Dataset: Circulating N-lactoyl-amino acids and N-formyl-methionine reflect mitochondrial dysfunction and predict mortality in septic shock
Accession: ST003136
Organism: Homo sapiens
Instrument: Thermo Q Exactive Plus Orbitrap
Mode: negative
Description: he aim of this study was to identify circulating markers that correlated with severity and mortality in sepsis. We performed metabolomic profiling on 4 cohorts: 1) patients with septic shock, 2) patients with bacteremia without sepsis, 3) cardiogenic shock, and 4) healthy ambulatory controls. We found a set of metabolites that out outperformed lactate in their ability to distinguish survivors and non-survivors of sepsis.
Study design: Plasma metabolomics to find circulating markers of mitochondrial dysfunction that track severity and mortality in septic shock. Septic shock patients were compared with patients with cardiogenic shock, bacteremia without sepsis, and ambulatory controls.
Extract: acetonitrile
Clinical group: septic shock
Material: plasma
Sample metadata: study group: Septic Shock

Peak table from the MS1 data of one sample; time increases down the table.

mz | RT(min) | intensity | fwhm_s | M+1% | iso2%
238.153 | 1.46 | 7.3e5 | 5 | - | -
126.910 | 1.46 | 7.0e5 | 5 | - | -
126.909 | 1.46 | 6.1e5 | 5 | - | -
126.952 | 1.46 | 4.6e5 | 5 | - | -
253.065 | 1.46 | 4.0e5 | 5 | - | -
225.070 | 1.46 | 3.4e5 | 5 | - | -
96.009 | 1.46 | 3.4e5 | 13 | - | -
575.469 | 1.46 | 3.3e5 | 4 | - | -
246.992 | 1.46 | 2.9e5 | 6 | - | -
419.208 | 1.46 | 2.8e5 | 5 | - | -
573.453 | 1.46 | 2.0e5 | 7 | 35 | -
261.008 | 1.46 | 2.0e5 | 5 | - | -
223.134 | 1.46 | 1.9e5 | 5 | - | -
321.243 | 1.46 | 1.7e5 | 6 | - | -
172.991 | 1.46 | 1.6e5 | 7 | - | -
208.098 | 1.46 | 1.6e5 | 5 | - | -
232.993 | 1.46 | 1.5e5 | 5 | - | -
223.028 | 1.46 | 1.4e5 | 6 | - | -
326.112 | 1.46 | 1.3e5 | 5 | - | -
274.040 | 1.46 | 1.3e5 | 5 | - | -
309.206 | 1.46 | 1.2e5 | 5 | - | -
382.097 | 1.46 | 1.2e5 | 5 | - | -
206.997 | 1.46 | 1.1e5 | 6 | - | -
269.212 | 1.48 | 1.0e6 | 7 | - | -
312.823 | 1.48 | 9.1e5 | 9 | - | -
230.013 | 1.48 | 8.1e5 | 7 | - | -
291.125 | 1.48 | 7.1e5 | 5 | 24 | -
409.260 | 1.48 | 5.1e5 | 5 | - | -
219.139 | 1.48 | 4.5e5 | 6 | - | -
225.060 | 1.48 | 4.4e5 | 6 | - | -
480.279 | 1.48 | 4.2e5 | 7 | 32 | -
583.257 | 1.48 | 4.1e5 | 5 | - | -
126.017 | 1.48 | 3.0e5 | 12 | - | -
476.248 | 1.48 | 2.8e5 | 7 | 44 | -
291.197 | 1.48 | 2.7e5 | 6 | - | -
473.364 | 1.48 | 2.3e5 | 7 | - | -
126.912 | 1.48 | 2.0e5 | 5 | - | -
338.270 | 1.48 | 2.0e5 | 6 | - | -
596.498 | 1.48 | 1.8e5 | 9 | - | -
243.078 | 1.48 | 1.5e5 | 5 | - | -
71.014 | 1.48 | 1.3e5 | 32 | - | -
174.056 | 1.48 | 1.1e5 | 7 | - | -
220.887 | 1.48 | 9.1e4 | 9 | - | -
255.114 | 1.48 | 9.0e4 | 7 | - | -
73.030 | 1.49 | 9.9e5 | 72 | - | -
864.576 | 1.49 | 9.7e5 | 6 | 59 | -
159.118 | 1.49 | 9.3e5 | 6 | 13 | -
866.591 | 1.49 | 7.6e5 | 6 | 45 | -
134.895 | 1.49 | 5.4e5 | 5 | - | -
87.045 | 1.49 | 5.3e5 | 22 | - | -
149.134 | 1.49 | 4.8e5 | 6 | - | -
329.176 | 1.49 | 3.2e5 | 7 | - | -
368.219 | 1.49 | 3.2e5 | 5 | - | -
370.235 | 1.49 | 3.1e5 | 5 | - | -
450.298 | 1.49 | 3.0e5 | 6 | - | -
892.608 | 1.49 | 3.0e5 | 5 | 64 | -
265.181 | 1.49 | 2.9e5 | 8 | - | -
398.266 | 1.49 | 2.2e5 | 5 | - | -
852.613 | 1.49 | 1.8e5 | 6 | - | -
156.013 | 1.49 | 1.6e5 | 34 | - | -
851.593 | 1.49 | 1.5e5 | 8 | - | -
239.093 | 1.49 | 1.1e5 | 6 | - | -
310.239 | 1.49 | 1.1e5 | 7 | - | -
223.109 | 1.49 | 6.4e4 | 7 | - | -
342.204 | 1.51 | 7.9e5 | 5 | - | -
254.073 | 1.51 | 6.8e5 | 9 | 20 | -
243.197 | 1.51 | 5.8e5 | 12 | - | -
426.298 | 1.51 | 4.4e5 | 6 | - | -
331.192 | 1.51 | 4.1e5 | 7 | - | -
452.314 | 1.51 | 3.6e5 | 6 | - | -
823.561 | 1.51 | 3.0e5 | 8 | - | -
445.333 | 1.51 | 2.7e5 | 9 | - | -
366.204 | 1.51 | 2.5e5 | 5 | - | -
404.208 | 1.51 | 2.3e5 | 7 | - | -
376.188 | 1.51 | 2.1e5 | 5 | - | -
255.133 | 1.51 | 1.6e5 | 6 | - | -
123.902 | 1.51 | 1.5e5 | 15 | - | -
373.275 | 1.51 | 1.5e5 | 7 | - | -
838.561 | 1.51 | 1.4e5 | 5 | - | -
312.255 | 1.51 | 1.4e5 | 6 | - | -
826.595 | 1.51 | 1.1e5 | 5 | - | -
369.115 | 1.51 | 1.0e5 | 7 | - | -
443.317 | 1.51 | 7.5e4 | 11 | - | -
329.153 | 1.51 | 6.4e4 | 6 | - | -
93.035 | 1.53 | 9.9e5 | 7 | - | -
191.108 | 1.53 | 6.2e5 | 12 | 13 | -
236.106 | 1.53 | 4.9e5 | 7 | - | -
593.479 | 1.53 | 4.6e5 | 11 | 44 | -
136.040 | 1.53 | 3.7e5 | 18 | - | -
173.072 | 1.53 | 3.6e5 | 8 | - | -
595.495 | 1.53 | 3.1e5 | 9 | - | -
181.124 | 1.53 | 3.0e5 | 8 | - | -
364.188 | 1.53 | 2.9e5 | 6 | - | -
282.208 | 1.53 | 2.8e5 | 7 | - | -
354.204 | 1.53 | 2.3e5 | 5 | - | -
746.514 | 1.53 | 1.7e5 | 5 | - | -
220.147 | 1.53 | 1.6e5 | 5 | - | -
591.463 | 1.53 | 1.5e5 | 12 | - | -
517.390 | 1.53 | 1.5e5 | 14 | - | -
309.171 | 1.53 | 1.5e5 | 7 | - | -
493.016 | 1.53 | 1.3e5 | 6 | - | -
493.390 | 1.53 | 1.2e5 | 9 | - | -
402.834 | 1.53 | 1.1e5 | 6 | - | -
567.463 | 1.53 | 8.4e4 | 7 | - | -
179.083 | 1.53 | 8.0e4 | 5 | - | -
260.024 | 1.53 | 7.4e4 | 13 | - | -
830.592 | 1.53 | 7.2e4 | 6 | - | -
751.547 | 1.53 | 6.8e4 | 5 | - | -
110.036 | 1.55 | 1.0e6 | 7 | - | -
435.203 | 1.55 | 8.5e5 | 7 | 25 | -
766.539 | 1.55 | 7.8e5 | 6 | 51 | -
762.508 | 1.55 | 5.3e5 | 5 | 49 | -
216.063 | 1.55 | 5.0e5 | 8 | - | -
147.118 | 1.55 | 4.6e5 | 8 | - | -
231.076 | 1.55 | 4.5e5 | 7 | - | -
284.223 | 1.55 | 4.3e5 | 7 | - | -
738.508 | 1.55 | 3.6e5 | 6 | - | -
285.125 | 1.55 | 3.4e5 | 19 | 20 | -
95.025 | 1.55 | 3.0e5 | 45 | - | -
127.028 | 1.55 | 2.9e5 | 7 | - | -
764.522 | 1.55 | 2.7e5 | 5 | - | -
292.102 | 1.55 | 2.6e5 | 5 | - | -
363.218 | 1.55 | 2.5e5 | 12 | - | -
84.009 | 1.55 | 2.1e5 | 8 | - | -
722.513 | 1.55 | 2.0e5 | 5 | - | -
748.529 | 1.55 | 2.0e5 | 6 | - | -
827.594 | 1.55 | 1.8e5 | 9 | - | -
343.192 | 1.55 | 1.7e5 | 6 | - | -
152.986 | 1.55 | 1.7e5 | 7 | - | -
814.561 | 1.55 | 1.7e5 | 7 | 65 | -
150.056 | 1.55 | 1.7e5 | 10 | - | -
825.579 | 1.55 | 1.4e5 | 7 | - | -
96.033 | 1.55 | 1.3e5 | 5 | - | -
206.034 | 1.55 | 1.2e5 | 5 | - | -
162.023 | 1.55 | 1.2e5 | 8 | - | -
519.406 | 1.55 | 1.2e5 | 11 | - | -
139.007 | 1.55 | 1.0e5 | 8 | - | -
257.212 | 1.55 | 8.3e4 | 6 | - | -
412.286 | 1.57 | 1.0e6 | 6 | 32 | -
135.056 | 1.57 | 5.8e5 | 24 | - | -
799.561 | 1.57 | 5.3e5 | 8 | 58 | -
280.612 | 1.57 | 4.0e5 | 8 | - | -
179.108 | 1.57 | 3.4e5 | 8 | - | -
740.524 | 1.57 | 2.2e5 | 5 | - | -
328.188 | 1.57 | 2.0e5 | 5 | - | -
171.012 | 1.57 | 1.9e5 | 5 | - | -
247.072 | 1.57 | 1.8e5 | 5 | - | -
141.067 | 1.57 | 1.6e5 | 5 | - | -
90.734 | 1.57 | 1.3e5 | 6 | - | -
161.097 | 1.57 | 8.8e4 | 9 | - | -
90.010 | 1.57 | 8.3e4 | 12 | - | -
156.067 | 1.59 | 9.6e5 | 6 | - | -
407.244 | 1.59 | 5.2e5 | 6 | - | -
742.539 | 1.59 | 3.4e5 | 6 | 55 | -
714.509 | 1.59 | 3.3e5 | 5 | - | -
453.232 | 1.59 | 2.9e5 | 7 | 28 | -
338.172 | 1.59 | 2.5e5 | 5 | - | -
539.433 | 1.59 | 2.2e5 | 7 | 37 | -
227.997 | 1.59 | 2.2e5 | 12 | - | -
790.563 | 1.59 | 2.1e5 | 6 | - | -
716.524 | 1.59 | 1.5e5 | 7 | - | -
491.375 | 1.59 | 1.5e5 | 10 | - | -
201.150 | 1.61 | 1.1e6 | 5 | - | -
537.416 | 1.61 | 1.0e6 | 6 | 32 | -
443.175 | 1.61 | 1.0e6 | 6 | 21 | -
455.248 | 1.61 | 9.8e5 | 6 | 28 | -
281.620 | 1.61 | 9.8e5 | 5 | 33 | -
387.185 | 1.61 | 9.5e5 | 6 | 19 | -
313.239 | 1.61 | 9.5e5 | 6 | 22 | -
163.040 | 1.61 | 7.7e5 | 5 | - | -
336.157 | 1.61 | 7.5e5 | 5 | - | -
181.087 | 1.61 | 7.0e5 | 6 | - | -
84.951 | 1.61 | 6.3e5 | 6 | - | -
315.254 | 1.61 | 5.9e5 | 5 | - | -
163.076 | 1.61 | 5.4e5 | 6 | - | -
327.218 | 1.61 | 5.1e5 | 3 | - | -
134.895 | 1.61 | 4.4e5 | 6 | - | -
509.385 | 1.61 | 3.5e5 | 6 | 34 | -
535.400 | 1.61 | 3.3e5 | 6 | - | -
128.035 | 1.61 | 3.2e5 | 9 | - | -
155.071 | 1.61 | 3.2e5 | 9 | - | -
254.176 | 1.61 | 3.2e5 | 6 | - | -
801.576 | 1.61 | 3.1e5 | 8 | 31 | -
137.097 | 1.61 | 3.1e5 | 5 | - | -
411.276 | 1.61 | 3.0e5 | 3 | - | -
199.098 | 1.61 | 2.7e5 | 8 | - | -
278.607 | 1.61 | 2.7e5 | 6 | - | -
463.343 | 1.61 | 2.2e5 | 7 | - | -
511.401 | 1.61 | 1.9e5 | 6 | - | -
361.202 | 1.61 | 1.9e5 | 9 | - | -
489.359 | 1.61 | 1.9e5 | 10 | - | -
439.343 | 1.61 | 1.7e5 | 5 | - | -
461.328 | 1.61 | 1.6e5 | 7 | - | -
507.369 | 1.61 | 1.6e5 | 6 | - | -
309.207 | 1.61 | 1.5e5 | 5 | - | -
792.575 | 1.61 | 1.5e5 | 7 | - | -
465.359 | 1.61 | 1.5e5 | 7 | - | -
159.067 | 1.61 | 1.5e5 | 5 | - | -
437.327 | 1.61 | 1.2e5 | 8 | - | -
399.148 | 1.61 | 1.2e5 | 6 | - | -
